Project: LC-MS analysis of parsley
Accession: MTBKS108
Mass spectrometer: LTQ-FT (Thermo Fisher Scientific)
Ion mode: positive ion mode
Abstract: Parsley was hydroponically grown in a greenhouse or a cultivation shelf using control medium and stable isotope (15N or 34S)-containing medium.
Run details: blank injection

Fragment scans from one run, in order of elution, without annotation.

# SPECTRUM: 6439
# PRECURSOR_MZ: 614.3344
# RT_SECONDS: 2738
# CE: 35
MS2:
324.018; 5
355.200; 7
439.258; 7
497.555; 4
537.002; 11
555.035; 49
567.836; 18
571.067; 6
576.334; 9
578.056; 22
593.029; 100
596.170; 66
596.963; 51
597.696; 7
599.223; 3
604.699; 23

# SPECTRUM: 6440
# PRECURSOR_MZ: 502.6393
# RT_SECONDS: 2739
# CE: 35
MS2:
290.107; 29
368.104; 27
373.196; 16
376.269; 27
386.135; 14
394.690; 22
411.342; 23
423.321; 27
439.275; 14
445.491; 38
456.478; 20
459.277; 16
463.071; 15
472.907; 17
476.039; 18
484.572; 100
485.431; 30
493.804; 50

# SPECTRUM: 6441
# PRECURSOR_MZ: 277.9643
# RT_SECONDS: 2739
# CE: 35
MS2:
135.091; 6
137.160; 8
175.098; 7
188.913; 4
202.081; 4
207.035; 5
215.975; 8
226.121; 5
231.021; 7
235.256; 79
236.894; 100
250.314; 4
254.747; 3
257.165; 5
259.283; 36
260.236; 45
261.123; 3
269.200; 5

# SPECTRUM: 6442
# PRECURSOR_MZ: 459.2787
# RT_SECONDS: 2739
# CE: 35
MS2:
133.052; 22
176.906; 67
208.103; 15
219.182; 8
221.209; 6
265.080; 16
267.236; 6
272.879; 24
276.187; 6
309.308; 53
371.259; 8
415.189; 32
417.439; 22
418.047; 21
420.945; 11
423.832; 8
441.226; 100
442.246; 9

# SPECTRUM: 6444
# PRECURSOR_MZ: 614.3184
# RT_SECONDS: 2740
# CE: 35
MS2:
401.412; 21
407.888; 45
462.149; 17
468.382; 26
470.083; 18
492.695; 12
531.159; 17
539.375; 25
542.123; 47
573.238; 56
578.181; 11
579.358; 50
582.171; 51
587.101; 19
596.127; 100
596.936; 39
600.713; 73
603.888; 28

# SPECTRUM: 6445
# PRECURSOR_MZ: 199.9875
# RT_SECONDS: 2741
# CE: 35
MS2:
158.885; 100
181.047; 1
182.116; 2

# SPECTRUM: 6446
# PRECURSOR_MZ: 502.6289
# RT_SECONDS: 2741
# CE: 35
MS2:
220.278; 76
281.252; 35
330.253; 16
368.404; 29
371.383; 23
395.023; 34
430.120; 19
439.869; 32
457.064; 18
458.231; 100
460.990; 33
466.315; 21
467.128; 24
483.130; 46
484.315; 64
485.111; 46
485.796; 20
493.950; 41

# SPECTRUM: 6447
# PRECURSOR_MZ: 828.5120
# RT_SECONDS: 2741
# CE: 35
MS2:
309.253; 7
353.129; 3
440.653; 5
485.277; 4
619.070; 2
635.831; 2
693.137; 3
705.472; 5
731.545; 2
764.215; 4
767.173; 3
767.894; 6
782.132; 3
782.927; 2
792.829; 2
810.025; 13
811.318; 100
815.168; 3

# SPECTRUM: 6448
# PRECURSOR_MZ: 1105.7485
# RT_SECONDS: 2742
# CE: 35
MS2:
539.590; 24
1009.433; 28
1020.202; 64
1033.945; 53
1097.490; 100

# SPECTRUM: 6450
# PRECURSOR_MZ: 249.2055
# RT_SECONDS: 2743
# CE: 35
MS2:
97.118; 2
109.015; 1
114.910; 35
116.927; 12
133.137; 2
135.122; 1
173.015; 100
174.996; 8
191.127; 5
193.189; 2
203.165; 3
205.133; 1
207.086; 2
208.061; 3
221.126; 2
231.025; 12

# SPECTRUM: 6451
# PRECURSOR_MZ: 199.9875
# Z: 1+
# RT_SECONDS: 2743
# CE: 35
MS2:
84.041; 1
158.882; 100

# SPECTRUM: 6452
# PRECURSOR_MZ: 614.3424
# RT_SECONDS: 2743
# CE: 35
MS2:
212.981; 13
353.139; 14
426.052; 14
442.146; 15
442.952; 26
487.864; 36
509.607; 24
518.314; 27
543.982; 41
552.877; 24
568.351; 25
570.710; 31
576.332; 22
581.890; 18
595.682; 100
596.540; 97
597.436; 16
604.497; 22

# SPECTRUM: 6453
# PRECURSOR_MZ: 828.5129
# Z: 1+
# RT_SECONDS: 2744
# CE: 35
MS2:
265.074; 2
353.358; 3
441.432; 5
459.328; 1
547.536; 3
573.394; 2
617.789; 1
639.783; 2
695.586; 3
763.807; 3
767.718; 2
782.000; 14
796.882; 2
799.516; 4
801.522; 2
811.339; 100
820.104; 6
824.969; 2

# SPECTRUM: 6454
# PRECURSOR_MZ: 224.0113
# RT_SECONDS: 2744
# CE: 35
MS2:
83.006; 2
106.031; 1
121.056; 3
124.974; 1
137.102; 2
153.122; 13
165.051; 2
180.786; 1
183.020; 100
187.061; 1
200.788; 7
205.087; 7
206.047; 6
207.061; 28
208.114; 9
210.141; 1

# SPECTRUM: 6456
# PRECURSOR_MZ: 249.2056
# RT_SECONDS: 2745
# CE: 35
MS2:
100.854; 7
114.964; 30
116.979; 10
134.825; 1
147.117; 1
171.874; 2
173.031; 100
174.862; 9
191.003; 4
192.919; 1
203.131; 2
207.171; 3
208.047; 3
222.183; 1
231.088; 14

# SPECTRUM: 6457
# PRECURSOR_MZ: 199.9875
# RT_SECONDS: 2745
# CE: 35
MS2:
111.059; 1
158.855; 100
182.061; 1

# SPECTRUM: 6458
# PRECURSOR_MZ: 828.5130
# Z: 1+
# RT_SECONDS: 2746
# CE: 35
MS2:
441.279; 11
485.198; 3
503.057; 4
617.552; 3
621.373; 3
705.278; 7
723.442; 4
732.698; 4
740.596; 9
763.991; 3
782.653; 4
784.905; 2
793.216; 2
806.069; 4
806.740; 3
811.263; 100
811.870; 3
817.654; 9

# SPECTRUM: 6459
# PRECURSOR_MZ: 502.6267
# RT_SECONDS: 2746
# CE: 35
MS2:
227.136; 44
351.234; 24
385.779; 27
390.925; 19
425.871; 18
426.809; 12
455.814; 71
457.050; 28
458.824; 18
461.011; 60
462.105; 12
462.815; 22
471.546; 18
474.132; 16
478.127; 11
484.126; 28
485.246; 76
490.267; 100

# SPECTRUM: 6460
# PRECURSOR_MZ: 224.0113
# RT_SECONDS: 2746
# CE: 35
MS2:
126.023; 2
152.079; 9
153.067; 8
153.866; 1
161.204; 1
162.073; 1
164.940; 3
180.006; 2
182.952; 100
195.140; 3
200.824; 10
205.113; 4
207.097; 28
208.081; 6
208.972; 2

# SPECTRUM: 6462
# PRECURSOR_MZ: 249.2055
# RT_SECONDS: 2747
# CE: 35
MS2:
97.032; 1
101.127; 1
114.969; 31
116.968; 11
132.954; 3
135.179; 2
160.947; 1
173.069; 100
174.818; 11
189.145; 2
191.121; 3
192.947; 3
202.943; 2
206.992; 3
208.065; 3
214.113; 1
217.011; 1
231.007; 17

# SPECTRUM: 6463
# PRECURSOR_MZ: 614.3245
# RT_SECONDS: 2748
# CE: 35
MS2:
287.176; 18
306.128; 5
397.440; 8
404.377; 10
444.132; 17
518.040; 16
528.925; 31
551.090; 7
558.070; 22
567.909; 12
571.081; 11
575.891; 8
585.021; 33
588.615; 21
595.416; 100
596.536; 77
605.092; 14
608.954; 24

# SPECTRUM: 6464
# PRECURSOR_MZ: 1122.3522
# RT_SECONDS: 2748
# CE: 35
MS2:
555.181; 10
583.022; 5
666.313; 17
723.334; 3
766.103; 5
778.489; 10
790.254; 18
791.007; 3
797.075; 3
867.407; 3
870.148; 3
878.205; 29
879.150; 16
890.196; 41
891.200; 22
970.219; 12
970.912; 3
990.255; 100

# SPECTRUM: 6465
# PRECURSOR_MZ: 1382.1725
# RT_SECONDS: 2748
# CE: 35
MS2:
1352.072; 100

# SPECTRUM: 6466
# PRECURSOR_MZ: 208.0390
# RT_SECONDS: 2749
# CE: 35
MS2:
88.982; 3
90.078; 2
95.016; 1
134.150; 4
138.089; 10
138.982; 1
146.046; 5
150.921; 9
152.043; 14
163.909; 1
166.900; 100
177.150; 1
180.175; 2
184.957; 30
190.083; 6
193.035; 1

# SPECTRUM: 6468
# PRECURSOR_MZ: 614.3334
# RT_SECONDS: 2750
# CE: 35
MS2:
227.074; 24
341.767; 17
435.790; 31
467.451; 21
476.087; 19
491.543; 87
519.897; 31
521.301; 55
559.440; 49
568.287; 30
570.867; 36
572.827; 32
581.547; 23
585.923; 17
588.924; 66
590.011; 43
595.701; 100
596.817; 91

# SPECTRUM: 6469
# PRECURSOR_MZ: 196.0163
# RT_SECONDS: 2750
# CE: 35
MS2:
89.061; 1
96.927; 2
97.880; 1
123.155; 1
133.040; 2
138.058; 100
139.018; 15
152.062; 4
153.102; 2
154.871; 66
161.971; 1
172.931; 2
177.118; 5
178.116; 5
179.182; 2
184.058; 3

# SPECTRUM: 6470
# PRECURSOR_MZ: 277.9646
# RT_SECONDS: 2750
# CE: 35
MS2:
114.955; 4
123.989; 4
137.139; 8
151.005; 5
166.121; 6
175.150; 5
217.946; 4
231.092; 4
232.248; 7
234.108; 5
235.267; 100
237.048; 100
240.781; 9
249.249; 4
250.046; 5
254.855; 16
259.306; 40
260.277; 10

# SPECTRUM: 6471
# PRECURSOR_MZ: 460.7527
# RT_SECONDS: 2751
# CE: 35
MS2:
176.955; 26
177.888; 12
315.842; 16
357.132; 14
373.106; 11
380.042; 16
400.829; 11
414.069; 13
415.001; 26
416.152; 19
419.047; 100
424.408; 28
425.368; 22
432.690; 17
434.084; 10
442.169; 69
443.214; 67
451.089; 12

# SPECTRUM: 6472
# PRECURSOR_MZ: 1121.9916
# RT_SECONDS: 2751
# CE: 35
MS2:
554.730; 6
587.329; 7
678.159; 13
679.176; 14
716.325; 4
758.986; 5
766.204; 9
777.972; 14
778.684; 3
790.046; 12
857.896; 12
878.189; 41
879.032; 7
890.014; 38
891.046; 6
969.936; 5
990.117; 100
1008.021; 4

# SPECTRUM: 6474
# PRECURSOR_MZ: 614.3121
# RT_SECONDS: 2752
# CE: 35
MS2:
364.383; 56
417.824; 22
480.578; 36
484.085; 35
488.330; 39
533.795; 56
542.810; 51
543.962; 29
566.017; 69
567.937; 59
570.092; 34
570.692; 22
572.799; 58
584.741; 18
590.685; 29
595.793; 100
596.523; 84
597.242; 50

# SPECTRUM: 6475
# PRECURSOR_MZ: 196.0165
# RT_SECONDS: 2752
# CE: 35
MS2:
92.993; 1
124.151; 2
125.064; 1
132.976; 3
134.044; 2
135.091; 2
136.176; 3
138.039; 100
139.065; 14
151.958; 3
154.960; 80
163.053; 4
166.055; 1
172.904; 7
178.225; 7
179.228; 2
184.180; 10

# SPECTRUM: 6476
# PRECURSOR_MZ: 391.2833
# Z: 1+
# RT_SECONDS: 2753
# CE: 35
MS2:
148.952; 100
150.015; 40
167.012; 26
168.119; 23
209.180; 4
246.223; 7
248.232; 4
261.321; 7
279.012; 11
280.064; 20
294.215; 4
331.284; 8
345.925; 7
347.198; 9
350.962; 33
352.089; 4
369.209; 5
374.263; 23

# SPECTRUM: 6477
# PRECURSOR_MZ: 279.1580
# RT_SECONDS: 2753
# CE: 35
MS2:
113.054; 3
135.062; 3
147.178; 3
149.085; 47
154.967; 2
167.050; 34
195.009; 4
200.979; 12
204.847; 100
221.169; 7
228.982; 3
233.229; 4
234.965; 5
237.084; 9
237.948; 22
251.066; 3
261.253; 26
271.026; 3

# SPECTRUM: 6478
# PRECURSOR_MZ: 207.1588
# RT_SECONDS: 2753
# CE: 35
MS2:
89.013; 19
100.893; 2
107.080; 2
123.123; 2
133.008; 51
145.060; 29
146.914; 3
151.059; 100
162.931; 1
164.984; 3
165.984; 8
169.144; 1
179.051; 3
189.106; 10

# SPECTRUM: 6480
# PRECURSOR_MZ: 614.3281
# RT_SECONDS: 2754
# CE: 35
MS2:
253.191; 12
340.294; 84
394.334; 35
439.983; 9
504.589; 24
523.857; 14
540.319; 14
542.058; 9
552.999; 25
568.218; 28
569.736; 45
572.962; 13
578.559; 46
585.688; 37
590.592; 37
596.128; 100
597.114; 49
600.390; 8

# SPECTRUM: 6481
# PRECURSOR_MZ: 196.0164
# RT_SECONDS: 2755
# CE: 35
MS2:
84.079; 2
132.962; 4
135.124; 2
136.181; 3
138.038; 100
139.053; 14
149.021; 3
151.073; 3
151.914; 4
153.125; 2
154.861; 76
168.103; 3
172.952; 3
174.839; 2
177.163; 3
178.140; 6
178.971; 4
184.214; 4

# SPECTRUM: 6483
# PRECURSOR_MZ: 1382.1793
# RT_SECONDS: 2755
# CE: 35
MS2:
1264.372; 96
1363.942; 100
1364.558; 73

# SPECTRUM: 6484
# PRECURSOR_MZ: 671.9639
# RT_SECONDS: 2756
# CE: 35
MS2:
328.284; 15
351.950; 5
512.991; 9
523.105; 13
525.957; 11
537.367; 4
539.511; 15
589.156; 37
598.435; 23
609.683; 13
625.959; 11
643.944; 33
644.975; 9
649.048; 45
653.794; 100
654.562; 61

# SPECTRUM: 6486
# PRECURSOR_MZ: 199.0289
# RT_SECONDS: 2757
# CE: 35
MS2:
68.952; 11
72.004; 5
79.017; 6
80.947; 9
82.977; 19
93.071; 8
94.964; 11
97.011; 15
100.053; 7
107.069; 13
111.040; 10
114.118; 7
121.053; 10
125.092; 4
128.019; 6
156.145; 4
157.991; 100
181.150; 5

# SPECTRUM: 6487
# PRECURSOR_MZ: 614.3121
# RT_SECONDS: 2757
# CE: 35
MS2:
321.182; 9
436.943; 8
453.491; 7
480.051; 22
498.385; 16
513.074; 9
554.813; 23
567.818; 100
577.999; 36
578.929; 3
585.954; 6
586.716; 12
589.945; 27
595.404; 24
596.287; 34
597.222; 38
606.060; 44

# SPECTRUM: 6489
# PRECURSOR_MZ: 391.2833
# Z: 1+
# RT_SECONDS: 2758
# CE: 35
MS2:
149.016; 100
149.929; 81
166.040; 11
166.947; 12
168.163; 22
271.212; 11
279.096; 38
280.034; 51
284.328; 13
303.926; 10
348.865; 30
350.761; 40
366.801; 10
373.650; 33
374.332; 52
375.257; 14
376.247; 11
384.337; 42

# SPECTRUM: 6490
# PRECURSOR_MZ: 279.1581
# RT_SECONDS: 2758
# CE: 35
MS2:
97.051; 3
135.157; 3
148.908; 33
163.153; 4
167.104; 24
193.042; 2
200.908; 5
204.951; 100
207.026; 3
219.260; 8
221.224; 5
222.957; 3
234.873; 2
237.014; 6
238.082; 14
251.201; 8
255.880; 2
261.219; 25

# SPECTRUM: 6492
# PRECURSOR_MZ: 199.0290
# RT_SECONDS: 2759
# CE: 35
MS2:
67.028; 4
68.948; 7
72.014; 4
79.012; 3
81.020; 9
83.076; 16
86.007; 3
93.056; 8
94.959; 9
97.058; 16
100.016; 8
107.069; 11
111.000; 12
114.001; 5
121.109; 11
157.863; 100
163.154; 4
181.141; 4

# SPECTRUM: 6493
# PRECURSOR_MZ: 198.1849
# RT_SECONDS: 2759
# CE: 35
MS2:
69.035; 49
72.048; 23
79.043; 23
81.005; 64
83.001; 100
92.970; 45
95.071; 52
97.057; 98
100.056; 45
107.003; 66
111.060; 57
114.025; 42
121.112; 58
125.124; 27
128.038; 32
157.027; 63
163.139; 20
180.141; 35

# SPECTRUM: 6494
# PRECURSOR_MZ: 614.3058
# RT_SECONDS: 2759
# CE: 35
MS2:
323.343; 22
344.080; 11
389.241; 6
475.099; 7
521.490; 6
541.348; 24
559.894; 6
567.750; 10
568.814; 14
569.439; 8
571.544; 10
572.824; 17
576.717; 7
578.975; 7
579.963; 18
595.955; 100
597.026; 19
604.740; 15

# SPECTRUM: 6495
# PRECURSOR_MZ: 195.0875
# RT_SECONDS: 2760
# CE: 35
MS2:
89.062; 9
107.005; 1
110.051; 2
133.055; 12
135.115; 3
138.024; 100
139.078; 1
149.112; 1
151.157; 7
152.961; 2
153.994; 5
162.895; 1
165.111; 1
173.853; 1
176.169; 3
177.099; 19

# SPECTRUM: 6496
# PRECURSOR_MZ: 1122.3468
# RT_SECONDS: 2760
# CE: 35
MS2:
646.070; 5
665.973; 2
678.308; 11
749.847; 2
766.180; 3
778.210; 14
779.228; 3
877.438; 4
878.112; 31
879.132; 13
889.964; 26
970.066; 2
990.195; 100
991.118; 26
1077.822; 3
1089.911; 3
1105.952; 3
1113.354; 3

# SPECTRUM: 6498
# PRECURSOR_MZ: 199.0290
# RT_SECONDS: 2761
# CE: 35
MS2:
69.031; 8
72.021; 4
79.012; 4
81.032; 11
83.084; 21
86.020; 4
93.060; 12
95.070; 11
96.984; 17
100.042; 8
106.992; 12
111.068; 12
114.118; 7
121.035; 12
128.099; 6
157.929; 100
163.041; 4
181.127; 8

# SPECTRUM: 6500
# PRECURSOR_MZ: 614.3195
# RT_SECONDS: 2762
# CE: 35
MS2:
297.000; 18
359.180; 16
444.452; 26
501.909; 19
513.148; 50
526.128; 28
533.573; 23
545.309; 38
551.757; 26
567.702; 20
568.416; 25
572.436; 17
586.871; 17
588.821; 29
595.812; 95
596.615; 100
597.452; 40
598.216; 54

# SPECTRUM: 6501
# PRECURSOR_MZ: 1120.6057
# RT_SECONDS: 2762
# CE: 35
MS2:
614.652; 33
676.099; 80
905.586; 15
990.317; 99
1077.421; 100
1088.357; 39
1106.572; 93

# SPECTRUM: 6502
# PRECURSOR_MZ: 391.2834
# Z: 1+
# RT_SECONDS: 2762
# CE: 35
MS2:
148.993; 100
150.091; 20
166.936; 20
168.136; 11
223.265; 4
226.818; 4
260.916; 4
279.040; 10
280.080; 20
314.679; 10
329.046; 4
332.339; 4
333.295; 10
347.358; 7
350.992; 14
364.180; 5
374.039; 38
374.855; 14

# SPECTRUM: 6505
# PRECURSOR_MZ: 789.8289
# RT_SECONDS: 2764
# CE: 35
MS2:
678.066; 31
753.478; 100
764.899; 64
771.146; 53
771.798; 35

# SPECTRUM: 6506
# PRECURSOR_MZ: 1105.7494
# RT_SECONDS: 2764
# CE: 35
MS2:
907.788; 100
1064.703; 54
1071.746; 13
1088.246; 57

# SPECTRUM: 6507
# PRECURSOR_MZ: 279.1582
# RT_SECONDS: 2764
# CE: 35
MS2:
108.926; 2
149.036; 30
151.195; 2
167.009; 30
183.098; 2
190.900; 3
201.052; 8
204.786; 100
219.224; 2
223.230; 2
235.020; 2
237.962; 12
243.171; 5
261.228; 7
261.957; 4
266.821; 2
269.120; 3
270.109; 3

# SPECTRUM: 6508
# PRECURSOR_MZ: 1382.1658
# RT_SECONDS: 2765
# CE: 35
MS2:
1335.040; 100

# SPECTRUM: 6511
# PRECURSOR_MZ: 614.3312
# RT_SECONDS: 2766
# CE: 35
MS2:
217.927; 9
243.192; 7
366.364; 12
459.562; 22
488.994; 8
517.694; 7
525.759; 9
538.682; 17
551.720; 15
567.493; 36
568.277; 10
578.018; 50
578.906; 7
591.403; 12
595.260; 43
596.023; 100
597.222; 22
603.973; 16

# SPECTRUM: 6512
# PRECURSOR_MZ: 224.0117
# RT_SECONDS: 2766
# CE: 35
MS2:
81.104; 2
137.031; 1
137.991; 1
148.023; 1
153.079; 14
154.107; 3
163.189; 2
180.091; 3
180.960; 2
182.993; 100
194.934; 3
196.046; 4
199.763; 1
200.800; 9
205.126; 5
206.206; 9
207.190; 14
208.087; 9

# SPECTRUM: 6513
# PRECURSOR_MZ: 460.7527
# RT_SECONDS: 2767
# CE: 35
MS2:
266.978; 21
310.326; 8
332.957; 11
372.974; 30
376.081; 8
414.012; 35
415.037; 20
415.957; 29
419.142; 100
419.804; 9
423.189; 11
431.109; 12
432.274; 32
441.503; 17
442.112; 24
442.786; 11
443.494; 100
444.099; 7

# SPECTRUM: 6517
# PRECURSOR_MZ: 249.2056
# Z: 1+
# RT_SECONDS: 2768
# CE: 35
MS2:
97.113; 2
100.919; 5
114.920; 31
117.059; 18
133.042; 2
134.841; 2
160.998; 1
172.970; 100
175.039; 9
189.065; 2
190.823; 3
192.892; 7
202.973; 3
205.012; 1
207.108; 2
207.972; 2
221.098; 3
231.023; 11

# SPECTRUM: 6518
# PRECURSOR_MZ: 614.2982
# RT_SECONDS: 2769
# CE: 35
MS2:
183.037; 19
199.228; 31
220.831; 32
374.132; 25
451.524; 42
460.036; 15
467.452; 26
538.071; 26
551.309; 67
567.830; 100
570.931; 32
572.750; 30
590.264; 20
595.819; 92
596.748; 53
597.668; 19
601.174; 39
610.659; 29
